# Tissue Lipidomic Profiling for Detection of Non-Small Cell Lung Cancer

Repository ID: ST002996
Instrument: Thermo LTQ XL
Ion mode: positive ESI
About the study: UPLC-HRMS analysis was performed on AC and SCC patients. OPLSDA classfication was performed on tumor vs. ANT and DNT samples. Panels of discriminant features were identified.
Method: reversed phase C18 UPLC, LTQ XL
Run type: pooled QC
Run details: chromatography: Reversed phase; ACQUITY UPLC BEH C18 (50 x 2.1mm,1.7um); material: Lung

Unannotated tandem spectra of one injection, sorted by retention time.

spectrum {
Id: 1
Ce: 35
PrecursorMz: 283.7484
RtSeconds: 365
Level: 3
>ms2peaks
198.152:100%
283.748:93%
200.041:71%
88.908:42%
69.102:34%
273.500:29%
272.011:26%
103.018:26%
65.205:26%
88.788:25%
181.571:25%
153.518:25%
71.600:25%
99.341:24%
204.237:24%
68.945:24%
95.535:24%
256.880:24%
91.448:24%
231.368:23%
66.135:23%
167.870:23%
}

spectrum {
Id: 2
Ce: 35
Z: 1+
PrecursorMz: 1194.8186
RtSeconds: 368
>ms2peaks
800.148:100%
563.225:88%
731.415:66%
966.675:62%
712.935:60%
800.448:58%
534.558:57%
727.856:56%
407.180:54%
901.997:52%
1140.161:52%
426.895:51%
1086.969:51%
866.863:51%
469.331:50%
481.785:50%
347.255:50%
429.763:49%
553.891:49%
544.850:49%
419.099:48%
489.687:48%
}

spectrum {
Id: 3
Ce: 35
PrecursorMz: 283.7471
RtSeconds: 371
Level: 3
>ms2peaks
283.748:100%
198.150:96%
200.040:87%
66.135:44%
273.500:39%
134.669:33%
260.832:32%
141.387:31%
107.620:30%
125.000:28%
180.451:28%
264.395:28%
270.103:27%
155.434:27%
97.733:27%
82.134:27%
165.404:27%
244.698:27%
85.138:27%
265.179:27%
66.645:27%
114.150:26%
}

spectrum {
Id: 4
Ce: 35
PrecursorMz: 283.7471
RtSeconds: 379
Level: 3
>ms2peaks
198.153:100%
200.038:86%
283.748:85%
273.500:46%
277.357:40%
198.073:37%
88.906:37%
110.506:32%
90.745:31%
281.101:31%
99.677:31%
85.763:31%
146.935:30%
119.343:30%
75.708:29%
121.325:29%
247.954:29%
73.896:28%
208.860:28%
71.130:28%
225.703:28%
185.764:27%
}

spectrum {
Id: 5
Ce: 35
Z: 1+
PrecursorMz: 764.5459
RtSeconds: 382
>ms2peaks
283.748:100%
200.035:53%
437.864:30%
337.406:27%
439.414:26%
359.003:25%
253.203:25%
286.029:25%
599.164:24%
481.445:24%
618.673:24%
475.909:23%
466.657:23%
270.829:23%
333.184:23%
746.593:23%
438.730:23%
380.398:22%
235.268:22%
314.339:22%
570.937:22%
557.307:22%
}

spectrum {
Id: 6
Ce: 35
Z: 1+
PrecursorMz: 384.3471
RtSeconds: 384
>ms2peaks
338.342:100%
}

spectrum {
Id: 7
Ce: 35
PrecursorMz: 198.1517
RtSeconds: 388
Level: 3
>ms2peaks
198.149:100%
70.937:46%
66.135:33%
72.335:33%
68.744:28%
52.982:26%
147.340:26%
186.027:24%
106.287:24%
82.417:24%
55.977:23%
60.846:23%
114.301:23%
71.241:22%
147.539:22%
92.038:22%
80.928:22%
56.923:22%
103.016:22%
140.360:22%
104.394:22%
145.311:21%
}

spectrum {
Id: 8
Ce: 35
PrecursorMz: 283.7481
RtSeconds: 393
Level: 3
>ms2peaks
198.149:100%
200.037:79%
283.748:71%
273.500:36%
72.335:34%
66.135:32%
198.230:27%
127.558:26%
141.460:26%
88.906:25%
89.252:25%
149.608:23%
109.365:23%
113.826:23%
84.595:23%
97.573:23%
80.678:23%
65.428:22%
273.687:22%
192.243:22%
154.684:22%
269.754:22%
}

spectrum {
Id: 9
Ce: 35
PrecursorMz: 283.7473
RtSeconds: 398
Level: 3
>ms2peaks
283.748:100%
198.148:89%
200.035:55%
88.905:33%
86.847:23%
80.952:23%
225.587:23%
144.686:23%
152.930:22%
69.459:22%
209.235:22%
72.620:22%
89.911:22%
189.937:22%
218.949:22%
70.046:21%
272.043:21%
204.255:21%
105.406:21%
195.581:21%
65.948:20%
145.613:20%
}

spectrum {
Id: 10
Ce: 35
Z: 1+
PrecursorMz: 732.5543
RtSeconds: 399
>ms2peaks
198.148:100%
283.748:99%
200.036:87%
282.006:41%
437.865:40%
481.392:36%
457.861:34%
321.017:34%
333.327:34%
375.015:33%
705.598:32%
231.194:32%
456.881:32%
306.841:31%
655.781:31%
345.813:31%
382.091:30%
317.902:30%
653.682:30%
220.126:30%
347.044:30%
219.889:29%
}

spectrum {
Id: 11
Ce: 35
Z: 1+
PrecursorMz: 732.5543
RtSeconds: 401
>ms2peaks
496.339:100%
478.328:80%
476.313:72%
494.323:52%
497.342:49%
477.316:46%
479.332:45%
550.491:42%
549.485:33%
200.032:28%
283.748:27%
198.149:24%
495.327:24%
493.885:10%
442.019:10%
209.963:9%
585.655:9%
596.154:9%
214.963:9%
437.866:9%
372.129:9%
535.088:9%
}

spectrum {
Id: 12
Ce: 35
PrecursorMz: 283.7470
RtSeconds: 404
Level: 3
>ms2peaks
283.747:100%
198.152:87%
200.036:65%
88.905:34%
70.937:30%
66.135:27%
107.689:25%
273.500:23%
132.095:22%
142.287:22%
68.123:21%
228.697:20%
197.922:20%
214.998:20%
136.480:19%
69.895:19%
75.183:19%
183.283:19%
280.130:19%
89.736:19%
75.223:19%
193.537:18%
}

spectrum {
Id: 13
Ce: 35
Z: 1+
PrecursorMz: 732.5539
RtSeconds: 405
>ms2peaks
198.150:100%
283.748:67%
200.033:59%
441.985:31%
618.679:31%
401.919:29%
656.766:28%
583.667:27%
303.755:26%
482.075:26%
311.378:24%
632.581:24%
618.422:23%
221.858:23%
267.750:23%
541.273:23%
339.272:23%
524.841:22%
235.072:22%
523.354:22%
209.955:22%
399.072:21%
}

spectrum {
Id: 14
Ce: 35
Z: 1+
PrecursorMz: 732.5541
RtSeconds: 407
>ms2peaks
198.148:100%
200.033:77%
283.747:57%
496.339:46%
672.044:30%
311.967:29%
198.067:28%
393.242:27%
381.471:26%
496.395:25%
272.965:25%
356.916:25%
333.133:24%
557.534:24%
393.919:24%
353.412:24%
672.363:24%
227.273:24%
422.368:24%
355.401:24%
537.852:23%
572.859:23%
}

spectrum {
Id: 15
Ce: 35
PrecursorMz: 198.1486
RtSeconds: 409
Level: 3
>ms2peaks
198.147:100%
66.135:45%
72.335:32%
76.441:31%
53.517:28%
69.739:27%
50.299:27%
106.494:27%
88.906:27%
63.318:26%
57.937:26%
55.076:26%
63.038:26%
130.152:26%
123.991:26%
171.994:26%
169.952:26%
70.850:26%
122.772:26%
109.652:25%
160.153:25%
121.645:25%
}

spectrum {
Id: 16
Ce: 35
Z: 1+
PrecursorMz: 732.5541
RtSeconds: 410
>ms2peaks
476.313:100%
496.339:96%
478.328:74%
549.487:37%
494.323:36%
497.342:20%
479.332:19%
477.316:19%
550.489:13%
198.146:12%
283.748:10%
200.036:7%
495.326:6%
437.863:5%
231.774:4%
301.887:4%
489.401:4%
413.773:3%
557.054:3%
398.238:3%
233.739:3%
634.888:3%
}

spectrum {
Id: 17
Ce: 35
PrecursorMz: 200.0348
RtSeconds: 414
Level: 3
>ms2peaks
198.144:100%
200.036:71%
88.905:40%
66.135:36%
61.090:32%
127.468:31%
124.877:28%
112.084:28%
54.472:27%
126.448:26%
87.261:25%
112.678:25%
141.998:25%
174.159:25%
64.653:25%
150.878:25%
101.023:25%
53.138:25%
117.496:24%
175.047:24%
76.542:24%
160.120:24%
}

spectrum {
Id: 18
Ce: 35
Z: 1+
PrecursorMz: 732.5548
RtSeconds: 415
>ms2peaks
198.146:100%
283.747:99%
496.339:64%
200.034:64%
476.314:54%
478.328:48%
437.863:37%
582.616:31%
697.167:29%
638.497:27%
442.016:27%
628.518:27%
416.979:27%
609.350:27%
210.256:27%
266.171:27%
281.092:26%
578.125:26%
405.278:26%
406.329:25%
352.194:25%
488.050:24%
}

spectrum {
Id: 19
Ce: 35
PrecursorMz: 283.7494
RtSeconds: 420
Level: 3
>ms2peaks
283.748:100%
198.149:99%
200.038:78%
66.135:38%
70.937:34%
88.906:31%
136.518:27%
176.371:26%
203.493:25%
76.048:25%
77.648:24%
109.885:24%
237.372:23%
143.020:23%
126.925:23%
119.611:23%
132.461:23%
126.752:22%
198.230:22%
256.809:22%
70.036:21%
72.234:21%
}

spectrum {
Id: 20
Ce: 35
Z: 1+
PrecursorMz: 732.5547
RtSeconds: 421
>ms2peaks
198.146:100%
283.748:66%
200.033:54%
618.666:34%
679.196:33%
730.352:33%
665.766:31%
640.781:30%
458.965:30%
508.758:29%
396.360:29%
197.868:28%
241.088:28%
333.003:28%
715.192:28%
246.199:27%
408.930:27%
475.580:27%
550.932:27%
442.025:27%
369.290:27%
463.477:26%
}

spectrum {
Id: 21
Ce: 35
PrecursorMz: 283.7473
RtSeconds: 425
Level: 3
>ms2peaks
283.748:100%
198.149:95%
200.037:79%
66.135:31%
70.937:30%
241.669:27%
184.856:25%
88.906:25%
253.172:24%
144.878:23%
70.838:23%
219.002:23%
107.817:23%
252.110:23%
81.825:23%
203.514:23%
73.815:22%
266.288:22%
251.054:22%
76.862:22%
147.542:22%
99.309:22%
}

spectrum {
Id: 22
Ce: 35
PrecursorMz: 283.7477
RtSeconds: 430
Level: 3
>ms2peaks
198.150:100%
283.748:92%
200.035:67%
200.040:36%
273.500:33%
234.902:30%
66.135:29%
142.864:27%
113.578:25%
195.745:25%
98.565:25%
228.913:25%
267.659:24%
68.477:24%
110.832:24%
176.930:23%
109.007:23%
128.404:23%
95.313:22%
110.338:22%
97.831:22%
83.387:22%
}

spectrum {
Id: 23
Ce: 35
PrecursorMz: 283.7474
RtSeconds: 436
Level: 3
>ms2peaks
283.747:100%
198.149:92%
200.037:75%
88.906:41%
72.335:40%
70.937:34%
71.990:27%
107.405:25%
109.079:25%
176.313:24%
70.476:24%
105.524:23%
107.674:23%
239.453:23%
256.629:23%
99.805:23%
181.286:23%
187.946:23%
235.654:23%
139.699:22%
185.233:22%
154.255:22%
}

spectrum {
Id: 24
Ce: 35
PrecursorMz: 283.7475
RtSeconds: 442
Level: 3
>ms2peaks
283.748:100%
198.149:77%
200.036:57%
70.937:34%
66.135:30%
145.610:24%
238.247:22%
233.602:21%
129.534:21%
79.690:21%
65.830:21%
76.127:21%
68.042:20%
80.074:20%
152.858:20%
75.096:20%
137.137:20%
96.418:20%
157.904:20%
231.561:19%
241.602:19%
117.580:19%
}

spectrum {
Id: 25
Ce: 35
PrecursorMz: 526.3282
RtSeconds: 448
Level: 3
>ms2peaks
283.747:100%
198.147:87%
200.038:56%
429.631:40%
189.384:31%
189.356:29%
173.032:27%
172.079:27%
520.362:26%
189.318:25%
231.665:25%
441.959:24%
186.256:23%
366.026:23%
278.520:23%
295.039:23%
415.940:23%
190.339:23%
208.680:23%
164.786:23%
139.279:23%
136.134:22%
}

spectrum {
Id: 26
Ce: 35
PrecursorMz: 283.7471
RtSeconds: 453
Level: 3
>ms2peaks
283.747:100%
198.146:96%
200.034:72%
273.500:36%
88.904:32%
241.668:29%
198.156:28%
69.709:26%
274.606:25%
121.535:25%
171.667:25%
178.646:25%
190.329:24%
200.052:24%
68.545:24%
71.448:24%
90.291:23%
88.990:23%
280.895:23%
87.132:23%
69.639:23%
70.353:23%
}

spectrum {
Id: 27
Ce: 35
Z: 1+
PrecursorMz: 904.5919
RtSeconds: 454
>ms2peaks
283.747:100%
800.130:52%
493.895:44%
618.645:40%
442.101:39%
454.872:34%
314.044:34%
450.363:34%
882.167:33%
663.137:33%
675.516:32%
652.382:32%
620.073:32%
235.844:31%
570.326:31%
335.999:30%
548.973:30%
482.383:30%
783.063:30%
417.116:30%
551.412:30%
623.996:29%
}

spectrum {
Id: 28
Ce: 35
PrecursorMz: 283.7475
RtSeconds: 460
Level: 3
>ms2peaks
283.748:100%
198.150:88%
200.036:49%
66.135:31%
277.453:23%
108.891:22%
153.002:20%
91.666:20%
191.063:20%
68.916:20%
70.937:20%
240.007:20%
107.177:19%
211.383:19%
257.116:19%
98.952:19%
278.573:19%
70.450:19%
75.027:19%
78.677:18%
139.647:18%
67.558:18%
}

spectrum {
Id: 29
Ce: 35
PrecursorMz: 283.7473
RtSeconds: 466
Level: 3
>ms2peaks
198.149:100%
283.747:75%
200.036:59%
273.500:38%
72.335:36%
141.499:26%
100.836:26%
88.905:26%
200.800:25%
153.913:24%
103.304:24%
118.696:24%
200.682:24%
73.892:23%
179.446:23%
68.594:23%
203.092:23%
210.841:23%
113.534:23%
205.184:23%
154.745:23%
200.658:22%
}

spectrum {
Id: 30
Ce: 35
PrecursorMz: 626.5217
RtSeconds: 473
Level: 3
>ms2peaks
283.748:100%
198.152:81%
200.039:75%
429.611:46%
356.740:30%
181.504:30%
469.066:29%
331.323:28%
494.664:28%
166.234:27%
606.376:27%
222.782:27%
288.608:27%
441.902:26%
383.018:26%
530.901:26%
189.345:26%
191.622:25%
334.240:25%
549.457:25%
288.124:25%
243.335:25%
}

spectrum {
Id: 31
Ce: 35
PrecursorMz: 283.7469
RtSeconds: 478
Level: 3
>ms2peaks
283.748:100%
198.145:88%
200.035:71%
70.937:34%
88.905:29%
90.929:28%
66.135:27%
65.867:27%
67.792:25%
158.158:24%
123.376:23%
245.491:23%
234.436:22%
134.880:22%
202.572:22%
74.112:22%
118.069:22%
112.739:21%
96.809:21%
74.455:21%
84.761:21%
93.125:21%
}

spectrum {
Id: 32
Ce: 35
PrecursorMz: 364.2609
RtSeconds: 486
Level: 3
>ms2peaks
266.284:100%
283.748:50%
198.149:49%
200.035:36%
146.832:15%
189.358:14%
314.360:14%
254.017:14%
198.231:13%
123.593:13%
135.150:13%
136.496:13%
325.019:13%
124.013:12%
96.042:12%
91.998:12%
110.869:12%
118.794:12%
110.491:12%
273.323:12%
288.905:12%
135.158:12%
}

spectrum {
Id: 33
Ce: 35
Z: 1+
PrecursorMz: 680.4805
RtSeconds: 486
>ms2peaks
198.153:100%
283.748:97%
200.034:79%
437.863:39%
176.943:36%
441.968:34%
384.349:31%
433.154:30%
282.967:30%
469.247:29%
385.451:28%
505.593:27%
612.715:27%
357.256:25%
392.949:25%
306.042:25%
189.212:24%
249.053:23%
}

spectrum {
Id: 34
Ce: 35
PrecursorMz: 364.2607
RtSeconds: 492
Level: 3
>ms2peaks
266.284:100%
198.151:78%
283.748:67%
200.035:55%
198.070:27%
273.500:22%
252.813:21%
162.958:21%
257.151:19%
326.062:18%
139.587:18%
323.893:18%
203.153:18%
336.507:17%
143.898:17%
306.139:17%
265.280:17%
164.371:17%
219.716:17%
106.795:17%
94.290:17%
200.661:17%
}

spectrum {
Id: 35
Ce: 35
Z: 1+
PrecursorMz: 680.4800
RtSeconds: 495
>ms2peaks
283.748:100%
198.150:98%
200.038:64%
198.069:29%
630.258:28%
270.260:28%
657.820:27%
248.261:27%
501.831:26%
398.736:26%
664.517:26%
426.026:26%
311.934:25%
367.767:25%
305.779:24%
319.842:24%
537.845:24%
362.090:24%
199.149:24%
386.275:23%
380.670:22%
245.186:22%
}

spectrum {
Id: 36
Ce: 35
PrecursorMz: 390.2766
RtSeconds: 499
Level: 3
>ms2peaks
283.748:100%
198.148:85%
200.036:55%
289.326:23%
283.943:23%
292.300:23%
146.195:21%
300.508:21%
281.467:21%
117.808:21%
102.710:20%
119.281:20%
266.919:20%
226.385:20%
267.097:20%
116.423:19%
105.233:19%
178.223:19%
161.226:19%
247.459:19%
379.938:19%
204.530:18%
}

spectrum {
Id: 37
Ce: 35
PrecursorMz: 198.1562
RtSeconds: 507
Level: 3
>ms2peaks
198.157:100%
70.937:44%
72.335:36%
88.904:32%
70.132:31%
64.391:29%
113.697:28%
113.122:28%
63.180:27%
105.236:27%
66.135:26%
67.646:26%
164.416:26%
179.467:26%
72.166:26%
80.322:25%
50.492:25%
63.853:25%
114.313:25%
72.974:25%
137.594:25%
67.965:25%
}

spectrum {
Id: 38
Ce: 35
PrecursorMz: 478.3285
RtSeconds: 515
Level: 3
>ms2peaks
283.747:100%
198.158:84%
200.033:84%
429.565:46%
189.352:35%
189.366:34%
419.255:33%
189.360:32%
189.331:32%
189.304:31%
273.499:28%
172.837:27%
189.376:27%
131.341:26%
127.588:26%
189.387:25%
259.762:25%
147.546:25%
155.796:25%
197.660:25%
150.188:24%
174.507:24%
}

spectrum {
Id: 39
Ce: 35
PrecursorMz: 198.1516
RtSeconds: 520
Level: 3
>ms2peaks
198.156:100%
66.135:40%
70.937:38%
120.910:28%
101.136:27%
107.159:26%
193.221:26%
69.873:25%
61.629:25%
113.285:25%
107.728:25%
159.470:25%
75.792:25%
110.688:24%
68.993:24%
74.745:24%
68.042:24%
72.479:24%
58.472:24%
84.361:24%
56.074:24%
61.771:24%
}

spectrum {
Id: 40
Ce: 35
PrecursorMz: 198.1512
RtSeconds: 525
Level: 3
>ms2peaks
198.152:100%
88.904:44%
72.335:30%
167.465:26%
138.349:25%
189.455:25%
82.248:25%
80.576:25%
131.999:25%
78.829:25%
81.080:24%
134.833:24%
193.373:24%
184.948:24%
147.128:24%
122.181:24%
54.458:23%
132.109:23%
157.097:23%
191.769:23%
83.943:23%
60.778:23%
}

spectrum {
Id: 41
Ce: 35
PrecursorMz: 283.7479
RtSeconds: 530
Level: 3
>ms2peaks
198.153:100%
200.033:92%
283.748:90%
66.135:41%
88.904:38%
72.335:38%
273.500:37%
100.587:34%
244.190:34%
201.237:32%
172.367:31%
102.878:30%
141.047:30%
191.974:30%
178.285:30%
82.364:29%
157.020:29%
84.027:29%
164.739:27%
93.691:27%
237.286:27%
68.325:27%
}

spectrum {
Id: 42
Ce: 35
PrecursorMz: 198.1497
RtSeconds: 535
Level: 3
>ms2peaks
198.149:100%
88.904:33%
72.335:32%
95.734:31%
93.758:31%
134.170:30%
153.009:30%
95.105:29%
82.613:29%
57.655:28%
184.667:28%
73.415:28%
76.324:28%
72.211:28%
70.988:27%
93.861:26%
88.462:25%
110.792:25%
114.346:25%
167.352:25%
60.409:25%
175.714:24%
}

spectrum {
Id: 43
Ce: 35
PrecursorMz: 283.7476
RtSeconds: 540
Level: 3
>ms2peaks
198.149:100%
283.748:96%
200.031:64%
88.903:32%
72.335:31%
66.135:29%
200.035:29%
76.089:28%
77.357:27%
70.937:26%
75.630:25%
111.216:24%
276.158:24%
123.558:23%
107.800:23%
194.132:23%
73.934:23%
160.727:23%
127.077:22%
200.609:22%
69.188:22%
136.839:22%
}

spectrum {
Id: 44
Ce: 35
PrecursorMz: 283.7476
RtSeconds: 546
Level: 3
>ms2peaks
283.748:100%
198.150:89%
200.032:67%
70.937:28%
243.013:25%
72.335:25%
167.026:24%
88.904:23%
213.669:22%
200.041:22%
66.222:22%
66.390:22%
89.131:21%
212.921:21%
88.505:21%
100.989:21%
124.474:20%
135.106:20%
80.619:20%
149.093:20%
178.329:20%
172.838:20%
}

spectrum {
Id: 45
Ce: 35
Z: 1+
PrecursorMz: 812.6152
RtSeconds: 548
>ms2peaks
283.747:100%
800.124:33%
752.518:33%
628.522:31%
504.342:29%
390.399:24%
246.001:24%
593.755:23%
271.159:22%
539.632:21%
578.454:21%
245.808:21%
758.291:21%
702.412:21%
403.719:20%
669.455:20%
211.143:20%
328.665:20%
368.152:20%
308.925:20%
668.772:20%
534.524:19%
}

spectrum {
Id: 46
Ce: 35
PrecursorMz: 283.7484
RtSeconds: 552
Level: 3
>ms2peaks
198.148:100%
283.748:88%
200.034:80%
88.904:37%
241.625:35%
273.500:34%
103.081:29%
70.619:28%
154.290:28%
67.748:28%
90.473:28%
135.840:28%
103.053:27%
170.277:27%
261.949:26%
71.956:26%
109.001:26%
249.800:26%
268.644:25%
163.755:25%
243.935:25%
136.786:24%
}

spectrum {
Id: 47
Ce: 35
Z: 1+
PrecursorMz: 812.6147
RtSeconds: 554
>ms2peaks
752.516:100%
283.747:76%
628.525:52%
550.382:25%
800.106:24%
437.862:24%
576.856:20%
472.743:20%
626.521:20%
516.241:19%
751.511:19%
769.343:18%
391.431:18%
236.163:18%
537.144:18%
757.585:18%
489.395:17%
715.898:17%
576.676:17%
652.768:17%
701.604:17%
411.789:16%
}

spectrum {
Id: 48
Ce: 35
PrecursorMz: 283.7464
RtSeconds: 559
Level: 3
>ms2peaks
283.748:100%
200.033:85%
198.148:85%
88.904:52%
66.135:31%
70.937:30%
215.889:27%
134.134:25%
229.546:24%
89.560:24%
241.621:24%
205.738:23%
203.744:22%
158.780:22%
127.425:22%
93.854:22%
278.551:22%
90.968:22%
165.971:21%
179.690:21%
108.700:21%
137.312:21%
}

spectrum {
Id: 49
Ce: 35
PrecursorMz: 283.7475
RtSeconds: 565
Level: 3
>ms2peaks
283.748:100%
198.150:81%
200.035:53%
70.937:34%
88.905:25%
65.451:23%
143.457:23%
94.933:22%
124.592:22%
258.732:22%
189.449:21%
132.282:21%
99.431:21%
223.670:21%
94.992:21%
95.082:21%
113.520:20%
92.392:20%
206.289:20%
91.799:20%
127.488:20%
101.998:20%
}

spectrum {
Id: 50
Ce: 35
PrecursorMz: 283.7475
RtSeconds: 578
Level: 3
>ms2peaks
198.153:100%
200.033:71%
283.748:71%
88.904:34%
69.639:31%
273.500:29%
115.881:28%
67.463:27%
86.462:26%
70.562:26%
77.618:26%
66.135:26%
271.266:26%
83.192:26%
70.161:26%
235.895:26%
82.272:25%
269.917:25%
152.898:25%
134.718:25%
89.346:25%
168.875:25%
}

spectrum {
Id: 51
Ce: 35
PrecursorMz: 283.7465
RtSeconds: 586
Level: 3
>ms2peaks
198.151:100%
200.031:85%
283.748:85%
66.135:45%
273.500:36%
110.222:31%
144.764:29%
114.011:28%
68.832:28%
187.967:28%
110.506:27%
69.639:27%
87.934:26%
174.607:26%
150.533:26%
68.657:26%
88.902:26%
85.105:26%
118.502:26%
138.570:26%
107.036:25%
87.461:25%
}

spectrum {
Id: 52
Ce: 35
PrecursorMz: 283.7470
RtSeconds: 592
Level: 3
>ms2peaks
283.748:100%
198.145:90%
200.035:61%
66.135:27%
65.841:23%
102.582:22%
131.164:21%
88.904:21%
188.661:21%
80.724:20%
150.005:20%
250.989:20%
113.620:20%
80.393:20%
76.190:19%
88.627:19%
143.752:19%
76.005:19%
82.889:19%
83.212:19%
94.221:19%
149.120:18%
}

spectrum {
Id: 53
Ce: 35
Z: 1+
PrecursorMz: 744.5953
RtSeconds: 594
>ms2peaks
603.534:100%
504.343:9%
}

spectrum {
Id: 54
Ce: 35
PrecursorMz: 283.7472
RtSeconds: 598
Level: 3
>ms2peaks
198.150:100%
283.748:96%
200.034:58%
88.904:35%
66.135:34%
99.687:31%
214.976:30%
105.697:28%
198.069:28%
76.243:28%
83.637:27%
141.552:27%
175.297:27%
92.450:27%
91.309:26%
115.597:25%
103.550:24%
120.371:24%
162.105:24%
206.546:24%
86.796:24%
76.769:23%
}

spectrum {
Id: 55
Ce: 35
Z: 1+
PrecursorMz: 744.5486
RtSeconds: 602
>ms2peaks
283.747:100%
198.148:91%
200.037:59%
618.525:39%
347.974:35%
685.630:31%
436.205:31%
257.957:30%
482.574:30%
485.959:30%
467.793:29%
416.860:29%
200.042:29%
510.536:29%
413.698:29%
545.903:28%
723.535:28%
420.243:28%
384.384:27%
426.461:27%
329.232:27%
249.962:27%
}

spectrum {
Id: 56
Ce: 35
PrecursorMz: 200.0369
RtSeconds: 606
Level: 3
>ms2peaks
198.149:100%
200.036:61%
72.335:32%
66.135:28%
75.805:27%
109.484:26%
74.299:26%
78.894:24%
119.038:23%
61.525:23%
80.050:22%
147.078:22%
118.546:22%
53.506:22%
76.247:21%
69.951:21%
57.348:21%
81.523:21%
57.293:21%
122.226:21%
87.991:21%
118.779:21%
}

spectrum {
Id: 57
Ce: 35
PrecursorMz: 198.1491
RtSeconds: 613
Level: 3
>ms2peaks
198.146:100%
70.937:36%
88.906:35%
88.426:28%
104.453:27%
56.587:27%
165.233:27%
75.645:27%
106.533:26%
61.967:26%
69.730:25%
106.470:25%
65.527:25%
52.526:25%
66.135:25%
80.273:25%
65.950:25%
108.032:24%
70.472:24%
59.543:24%
73.778:24%
157.105:24%
}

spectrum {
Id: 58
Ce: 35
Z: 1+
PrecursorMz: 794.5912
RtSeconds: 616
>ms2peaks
283.747:100%
610.936:40%
395.832:38%
779.448:37%
222.155:37%
503.597:36%
410.783:36%
696.945:36%
414.382:35%
230.105:34%
537.598:34%
619.169:34%
752.020:34%
766.387:34%
737.873:33%
323.962:32%
493.476:32%
497.511:32%
620.015:32%
385.876:32%
494.316:31%
227.191:31%
}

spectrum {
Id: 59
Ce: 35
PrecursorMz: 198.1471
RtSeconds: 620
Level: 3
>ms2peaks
198.146:100%
88.905:40%
66.135:40%
147.233:30%
72.103:30%
50.961:29%
178.852:29%
134.269:28%
132.707:27%
78.456:27%
114.364:27%
171.478:27%
50.309:27%
112.478:27%
191.322:27%
164.955:27%
84.483:27%
67.112:26%
79.109:26%
55.612:26%
61.939:26%
113.572:26%
}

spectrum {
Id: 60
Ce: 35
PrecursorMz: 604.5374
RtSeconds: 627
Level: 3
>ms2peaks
198.147:100%
283.748:96%
200.034:67%
189.340:39%
200.039:38%
189.372:34%
442.011:34%
189.366:34%
273.500:33%
189.357:33%
189.348:31%
489.539:31%
156.990:29%
317.357:29%
169.564:28%
200.029:27%
577.399:26%
219.076:26%
570.357:26%
189.386:26%
241.622:26%
192.137:25%
}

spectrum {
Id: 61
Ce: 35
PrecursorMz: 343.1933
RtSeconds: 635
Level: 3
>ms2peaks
283.748:100%
198.155:86%
200.038:60%
88.906:24%
300.389:22%
104.786:21%
181.772:21%
80.329:21%
136.703:21%
297.911:21%
248.480:20%
146.035:20%
192.237:20%
97.155:20%
173.933:20%
329.079:20%
147.540:20%
94.647:19%
166.656:19%
214.447:19%
176.522:19%
198.331:19%
}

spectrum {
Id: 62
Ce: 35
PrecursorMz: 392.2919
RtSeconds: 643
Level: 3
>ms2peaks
294.316:100%
283.748:34%
198.150:24%
200.036:14%
200.032:10%
189.334:9%
189.338:9%
189.343:9%
189.367:9%
241.635:9%
189.352:9%
189.362:8%
189.327:8%
163.969:8%
383.293:7%
138.441:7%
145.079:7%
155.459:7%
184.453:7%
125.725:6%
299.056:6%
125.008:6%
}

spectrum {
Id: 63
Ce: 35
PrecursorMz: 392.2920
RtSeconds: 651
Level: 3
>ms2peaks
283.748:100%
198.147:88%
200.037:52%
315.600:25%
306.232:24%
158.665:24%
116.422:23%
198.581:22%
294.595:22%
156.789:22%
109.547:22%
137.830:21%
298.459:21%
336.034:21%
198.066:21%
281.600:20%
202.465:20%
129.850:20%
141.596:20%
123.141:20%
385.106:20%
163.469:20%
}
